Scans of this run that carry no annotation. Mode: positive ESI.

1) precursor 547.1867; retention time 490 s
214.182(44) 233.071(86) 234.077(43) 237.078(41) 265.249(37) 297.276(37) 335.180(39) 337.104(1000) 338.114(164) 339.116(47) 365.115(37) 365.150(39) 544.402(37) 545.333(48)

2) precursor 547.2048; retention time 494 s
196.857(40) 217.083(37) 233.054(49) 233.082(122) 235.002(64) 333.132(33) 335.178(42) 335.938(36) 337.102(1000) 338.091(88) 338.128(74) 339.095(54) 365.124(36) 416.876(28)

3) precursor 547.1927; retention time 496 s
181.088(61) 233.082(359) 234.066(46) 253.219(56) 262.110(38) 285.035(36) 298.317(51) 324.284(38) 337.106(1000) 338.113(181) 353.143(39) 354.999(38) 413.083(41) 545.368(52)

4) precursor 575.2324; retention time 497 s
259.075(49) 259.101(71) 261.108(270) 263.135(56) 265.147(61) 337.099(1000) 338.112(294) 339.119(148) 365.021(44) 365.053(90) 365.138(920) 365.274(52) 366.134(130) 412.029(51)

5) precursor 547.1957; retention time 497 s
147.126(54) 217.092(36) 229.173(36) 233.068(208) 235.078(52) 267.189(43) 268.909(40) 336.939(37) 337.105(1000) 338.047(33) 338.079(149) 338.112(178) 339.138(33) 447.373(32)

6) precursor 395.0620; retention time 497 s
229.045(151) 279.233(102) 306.668(47) 337.104(1000) 338.115(138) 371.997(78) 378.325(177) 395.062(99)

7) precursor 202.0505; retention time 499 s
82.946(54) 108.001(19) 125.097(78) 169.846(73) 202.049(1000)

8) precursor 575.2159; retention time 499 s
233.068(64) 260.941(77) 261.053(82) 261.106(609) 265.235(65) 298.279(79) 337.101(798) 338.088(132) 338.116(146) 339.106(75) 365.085(147) 365.130(1000) 366.145(313) 462.264(89)

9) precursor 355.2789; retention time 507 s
145.107(153) 223.142(115) 231.037(90) 234.186(166) 275.193(88) 279.227(162) 283.150(108) 289.098(106) 315.167(92) 326.352(126) 331.282(137) 339.147(117) 353.252(110) 355.283(1000)

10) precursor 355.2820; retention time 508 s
273.162(64) 278.258(159) 286.979(52) 296.980(150) 313.284(118) 331.276(147) 331.306(182) 353.217(191) 355.282(1000)

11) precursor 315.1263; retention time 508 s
105.034(258) 107.088(97) 149.018(116) 149.058(1000) 150.047(103) 239.234(114) 273.107(130) 313.291(58)

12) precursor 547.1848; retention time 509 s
177.041(40) 184.058(38) 223.148(66) 232.119(51) 233.079(109) 233.216(40) 235.089(34) 264.029(54) 296.329(37) 305.117(50) 307.154(49) 337.106(1000) 338.104(206) 342.782(50)

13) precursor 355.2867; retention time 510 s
93.070(746) 121.085(286) 157.959(715) 217.060(873) 222.064(810) 240.066(1000) 272.152(667) 328.383(286) 349.288(651) 353.109(858) 353.148(841) 353.250(905)

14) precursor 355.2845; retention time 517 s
117.070(44) 119.085(76) 177.084(77) 184.077(92) 186.192(27) 293.287(57) 296.281(46) 335.302(72) 338.304(67) 352.404(27) 353.246(132) 355.286(1000)

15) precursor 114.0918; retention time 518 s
113.074(142) 114.065(155) 114.093(1000)

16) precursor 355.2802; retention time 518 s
130.031(277) 162.097(277) 217.087(954) 222.062(354) 280.125(538) 283.181(600) 311.175(662) 314.031(815) 331.313(600) 336.236(323) 337.283(1000) 353.132(954) 353.163(662)

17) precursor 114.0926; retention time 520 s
114.031(310) 114.054(249) 114.091(1000)

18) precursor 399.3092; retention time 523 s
125.088(126) 337.074(95) 360.869(119) 378.957(93) 381.060(62) 381.393(155) 397.167(93) 397.374(91) 399.309(1000)

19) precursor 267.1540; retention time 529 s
141.084(1000) 161.098(619) 195.111(318) 209.044(603) 225.022(905) 249.154(746) 251.189(445) 265.203(746)

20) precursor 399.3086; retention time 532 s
240.277(62) 321.182(59) 337.073(116) 339.097(130) 358.284(45) 397.164(55) 397.208(43) 399.303(1000)

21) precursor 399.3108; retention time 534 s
174.176(70) 195.120(66) 225.071(39) 269.940(31) 322.331(59) 337.115(187) 356.204(73) 368.195(31) 397.292(78) 397.344(54) 399.305(1000)

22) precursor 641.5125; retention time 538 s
117.090(48) 168.117(54) 175.138(72) 218.874(54) 321.287(73) 323.292(94) 325.198(127) 325.240(49) 325.301(50) 337.108(163) 337.270(48) 339.183(47) 359.240(58) 641.510(1000)

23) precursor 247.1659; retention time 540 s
124.059(236) 124.084(1000) 126.000(125) 186.111(204) 233.963(51) 237.812(83)

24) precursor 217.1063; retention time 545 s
216.133(172) 217.008(104) 217.082(490) 217.109(1000)

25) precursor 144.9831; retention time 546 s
103.940(75) 121.955(249) 121.970(349) 122.960(86) 131.954(155) 139.948(50) 144.986(1000)

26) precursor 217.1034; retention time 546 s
216.118(119) 216.150(105) 217.062(227) 217.108(1000)

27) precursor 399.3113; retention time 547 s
176.132(120) 189.088(97) 208.064(63) 220.862(38) 299.161(61) 321.375(40) 337.076(101) 337.104(105) 382.975(38) 397.233(27) 397.295(63) 399.307(1000)

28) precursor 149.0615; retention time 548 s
149.061(1000) 149.276(66)

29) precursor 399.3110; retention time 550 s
288.150(51) 337.035(125) 338.324(88) 397.199(81) 399.309(1000)

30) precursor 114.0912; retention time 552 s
109.011(185) 114.093(1000)

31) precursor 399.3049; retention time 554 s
107.086(154) 163.077(122) 261.076(151) 299.158(99) 301.180(201) 338.112(113) 397.185(64) 397.249(113) 399.307(1000)

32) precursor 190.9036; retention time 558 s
148.063(1000) 175.113(314)

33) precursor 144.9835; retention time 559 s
103.955(178) 121.965(1000) 144.985(916)

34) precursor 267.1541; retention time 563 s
107.877(65) 208.109(154) 219.264(41) 221.882(61) 248.117(160) 267.153(1000)

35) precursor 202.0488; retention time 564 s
184.124(84) 202.051(1000)

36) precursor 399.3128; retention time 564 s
261.089(77) 261.114(72) 299.157(64) 300.027(85) 337.112(416) 337.196(128) 338.108(133) 379.171(171) 381.233(133) 399.313(1000)

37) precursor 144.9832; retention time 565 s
85.039(90) 103.952(79) 121.944(70) 121.967(932) 123.958(96) 127.117(83) 144.981(1000)

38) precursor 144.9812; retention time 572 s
118.073(93) 121.921(81) 121.943(176) 121.968(1000) 122.913(49) 144.979(815)

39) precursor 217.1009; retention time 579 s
114.090(1000) 151.934(603) 176.959(767) 183.138(548) 192.959(780)

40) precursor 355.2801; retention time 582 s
150.973(67) 222.049(108) 225.042(111) 233.067(100) 353.189(90) 353.258(116) 355.283(1000)

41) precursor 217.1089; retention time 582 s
173.108(924) 175.106(1000) 215.157(302)

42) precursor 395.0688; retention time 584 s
80.948(108) 152.104(149) 195.126(141) 223.151(180) 295.960(39) 333.068(39) 335.300(121) 337.098(1000) 338.041(43) 338.108(151) 352.162(108) 377.323(368) 378.310(154) 381.722(45)

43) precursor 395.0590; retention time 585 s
110.115(93) 151.098(160) 195.121(114) 337.049(202) 337.107(1000) 338.099(145) 359.167(124) 375.203(160) 377.292(93) 377.333(129) 378.335(127) 393.143(78) 393.237(101) 393.299(93)

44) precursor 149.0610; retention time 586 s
148.087(128) 149.008(305) 149.058(1000)

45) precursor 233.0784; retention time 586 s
191.101(175) 233.078(1000)

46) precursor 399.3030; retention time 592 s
163.010(87) 191.027(82) 269.132(93) 281.139(24) 337.068(45) 337.095(78) 337.120(69) 339.115(67) 340.854(33) 354.967(82) 374.261(33) 397.118(74) 397.286(135) 399.307(1000)

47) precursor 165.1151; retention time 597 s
107.061(91) 117.960(100) 124.091(110) 148.055(81) 148.085(97) 165.115(1000)

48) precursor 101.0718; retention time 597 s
101.072(1000)

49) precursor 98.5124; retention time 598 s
79.004(893) 92.948(613) 97.011(1000)

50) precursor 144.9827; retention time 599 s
84.957(398) 99.974(296) 102.938(221) 109.056(230) 114.955(283) 116.956(367) 119.974(265) 121.965(575) 127.978(217) 132.949(230) 133.971(482) 134.957(354) 135.943(226) 144.980(1000)

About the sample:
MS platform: maXis
Run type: blank
Method: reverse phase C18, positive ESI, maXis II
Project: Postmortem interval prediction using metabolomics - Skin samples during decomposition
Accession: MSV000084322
